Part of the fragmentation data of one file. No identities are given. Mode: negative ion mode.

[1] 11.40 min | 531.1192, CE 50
MZ  Abundance
79.956  2
80.964  2
148.039  100
149.042  5
227.996  45
229.000  2

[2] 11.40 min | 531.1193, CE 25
MZ  Abundance
148.039  5
173.044  2
227.996  100
229.000  6

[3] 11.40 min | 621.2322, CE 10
MZ  Abundance
201.051  3
227.997  5
300.098  2
302.114  11
318.109  100
319.112  11
621.231  5

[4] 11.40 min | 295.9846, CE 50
MZ  Abundance
79.957  22
80.964  4
92.026  8
93.034  7
96.959  3
108.021  23
118.029  3
118.941  6
120.045  6
121.029  44
123.044  65
125.872  5
146.024  7
148.040  100
149.042  5
165.042  2
170.022  3
171.983  24
172.037  3
172.991  26
190.048  12
194.973  11
197.986  2
200.986  22
203.001  25
212.983  5
216.027  11
227.997  3

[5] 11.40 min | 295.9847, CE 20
MZ  Abundance
148.040  4
227.997  100
229.000  7
249.008  2
251.994  3
295.983  12

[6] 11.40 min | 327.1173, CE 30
MZ  Abundance
74.024  3
113.023  2
127.050  17
128.034  4
130.087  7
141.066  10
145.061  16
159.077  4
197.129  31
198.133  3
212.038  2
215.139  15
241.088  6
241.119  56
242.103  2
242.122  6
256.027  3
259.129  100
260.133  10

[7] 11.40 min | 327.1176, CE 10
MZ  Abundance
259.130  100
260.133  9
327.118  37

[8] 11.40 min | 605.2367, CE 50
MZ  Abundance
59.012  3
71.012  3
84.044  2
85.028  6
96.958  2
99.007  2
109.039  2
113.022  3
127.050  28
128.034  7
145.060  100
146.064  2
148.039  14
156.044  9
227.996  10
240.112  3
253.049  36
254.053  4
263.023  3

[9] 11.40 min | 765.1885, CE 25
MZ  Abundance
113.022  3
227.996  10
405.080  2
413.123  100
414.127  14
589.155  77
590.158  15

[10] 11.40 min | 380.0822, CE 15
MZ  Abundance
113.024  1
174.956  1
175.025  1
193.035  1
250.988  1
380.081  100

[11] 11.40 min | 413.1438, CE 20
MZ  Abundance
113.024  5
175.024  2
345.155  100
346.159  6
413.143  15

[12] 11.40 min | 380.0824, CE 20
MZ  Abundance
113.024  3
114.028  1
174.956  1
193.035  1
203.129  1
204.066  1
204.132  1
250.988  2
293.047  1
380.081  100

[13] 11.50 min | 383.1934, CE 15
MZ  Abundance
113.024  1
207.064  2
345.155  1
383.193  100

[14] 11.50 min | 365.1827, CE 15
MZ  Abundance
113.024  1
259.136  1
297.030  1
347.115  1
365.182  100

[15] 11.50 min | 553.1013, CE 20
MZ  Abundance
227.996  100
229.000  5
553.101  3

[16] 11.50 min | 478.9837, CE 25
MZ  Abundance
113.023  2
148.039  2
227.996  100
229.000  6
299.889  3
478.983  3

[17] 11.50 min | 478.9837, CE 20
MZ  Abundance
227.996  100
229.000  6
299.889  2
478.983  20

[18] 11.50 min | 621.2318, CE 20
MZ  Abundance
157.061  6
173.071  11
201.051  40
202.054  2
218.996  2
227.996  30
228.999  2
256.108  14
295.984  14
300.098  34
301.102  4
302.114  26
303.117  3
318.109  100
319.112  11
392.010  4
621.230  4

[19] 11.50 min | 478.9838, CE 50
MZ  Abundance
79.956  2
80.964  3
96.959  2
148.039  100
149.043  6
227.996  44

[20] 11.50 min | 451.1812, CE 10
MZ  Abundance
175.024  1
383.193  25
405.175  1
451.180  100

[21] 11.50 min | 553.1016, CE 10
MZ  Abundance
218.996  2
227.997  53
229.000  2
238.968  3
553.101  100

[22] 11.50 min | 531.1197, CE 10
MZ  Abundance
227.997  100
229.000  6

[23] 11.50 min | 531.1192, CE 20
MZ  Abundance
148.039  2
173.044  2
227.996  100
229.000  6

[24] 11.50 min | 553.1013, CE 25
MZ  Abundance
227.996  100
229.000  6

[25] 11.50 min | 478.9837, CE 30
MZ  Abundance
113.023  2
148.039  6
227.996  100
229.000  7

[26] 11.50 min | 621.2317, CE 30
MZ  Abundance
74.023  6
113.023  3
127.049  2
145.061  34
148.039  4
156.044  8
157.061  49
171.055  18
173.071  100
174.074  7
201.051  72
202.054  4
218.995  6
227.996  72
228.999  4
256.108  65
257.112  6
272.103  2
295.984  33
300.098  38
301.101  4
302.114  34
303.116  4
318.109  28
319.112  3
324.096  3
356.033  4
392.010  6

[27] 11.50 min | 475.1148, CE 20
MZ  Abundance
113.024  5
175.025  3
258.977  2
301.057  2
383.103  2
429.108  100

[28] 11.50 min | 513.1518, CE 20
MZ  Abundance
379.092  4
467.145  100

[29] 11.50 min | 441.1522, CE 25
MZ  Abundance
113.024  5
174.956  2
304.914  3
373.115  4
383.193  100
441.151  23

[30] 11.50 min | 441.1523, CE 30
MZ  Abundance
101.024  3
105.056  3
113.024  4
174.956  4
373.114  2
383.193  100
441.150  3

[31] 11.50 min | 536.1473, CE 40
MZ  Abundance
113.024  2
241.073  26
254.081  3
255.089  11
273.045  2
287.061  100

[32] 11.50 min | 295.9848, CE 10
MZ  Abundance
227.997  23
229.000  2
251.995  1
277.974  1
295.985  100

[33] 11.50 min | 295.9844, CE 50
MZ  Abundance
79.956  4
80.964  3
120.045  4
125.872  5
148.040  100
149.043  7
227.997  4

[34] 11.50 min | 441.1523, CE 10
MZ  Abundance
304.914  2
373.115  1
383.192  1
441.151  100

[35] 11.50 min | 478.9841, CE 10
MZ  Abundance
175.024  1
227.997  12
478.983  100

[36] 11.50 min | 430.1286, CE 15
MZ  Abundance
113.024  1
175.025  1
430.128  100

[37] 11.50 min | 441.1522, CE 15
MZ  Abundance
113.024  1
175.025  1
193.035  1
265.071  1
304.914  3
373.115  3
383.193  8
441.151  100

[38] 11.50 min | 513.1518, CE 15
MZ  Abundance
467.145  100
513.153  7

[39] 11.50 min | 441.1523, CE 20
MZ  Abundance
113.024  4
175.025  3
193.035  2
265.071  2
265.108  2
304.914  6
373.114  6
383.193  61
441.151  100

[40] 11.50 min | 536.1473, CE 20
MZ  Abundance
113.024  6
128.035  2
175.025  2
255.089  3
273.045  3
287.061  100
375.131  6
407.104  5
416.104  13
536.146  83

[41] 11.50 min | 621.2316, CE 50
MZ  Abundance
72.008  6
74.023  16
82.028  9
84.044  7
101.071  19
111.055  9
116.049  16
127.050  27
128.034  8
129.065  7
130.065  13
145.061  79
146.059  25
148.039  74
149.042  4
156.044  27
157.061  41
171.055  45
172.059  4
173.071  100
174.074  6
213.102  7
227.996  47
239.081  8
256.108  7
312.044  5
322.051  6
340.061  4

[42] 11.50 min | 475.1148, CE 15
MZ  Abundance
175.025  2
429.108  100
475.115  13

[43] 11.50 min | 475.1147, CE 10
MZ  Abundance
175.025  3
429.108  100
475.115  83

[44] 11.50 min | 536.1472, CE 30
MZ  Abundance
113.024  3
241.073  4
255.089  7
273.046  2
287.061  100
375.131  2
536.146  3

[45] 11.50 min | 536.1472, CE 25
MZ  Abundance
113.024  4
128.035  2
255.089  6
273.045  2
287.061  100
375.131  4
407.104  2
416.104  5
536.146  14

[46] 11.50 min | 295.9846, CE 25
MZ  Abundance
125.872  4
148.040  15
227.997  100
229.000  7

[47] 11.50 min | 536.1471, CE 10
MZ  Abundance
113.024  1
287.062  1
536.146  100

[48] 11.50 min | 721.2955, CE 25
MZ  Abundance
113.024  2
345.156  100

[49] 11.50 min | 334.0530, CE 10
MZ  Abundance
113.024  1
164.018  1
175.025  1
176.028  1
254.096  17
290.035  1
334.052  100

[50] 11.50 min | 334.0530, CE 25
MZ  Abundance
254.096  100
334.052  3

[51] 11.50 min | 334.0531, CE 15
MZ  Abundance
254.096  100
334.052  97

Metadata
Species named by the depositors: Homo sapiens
Title: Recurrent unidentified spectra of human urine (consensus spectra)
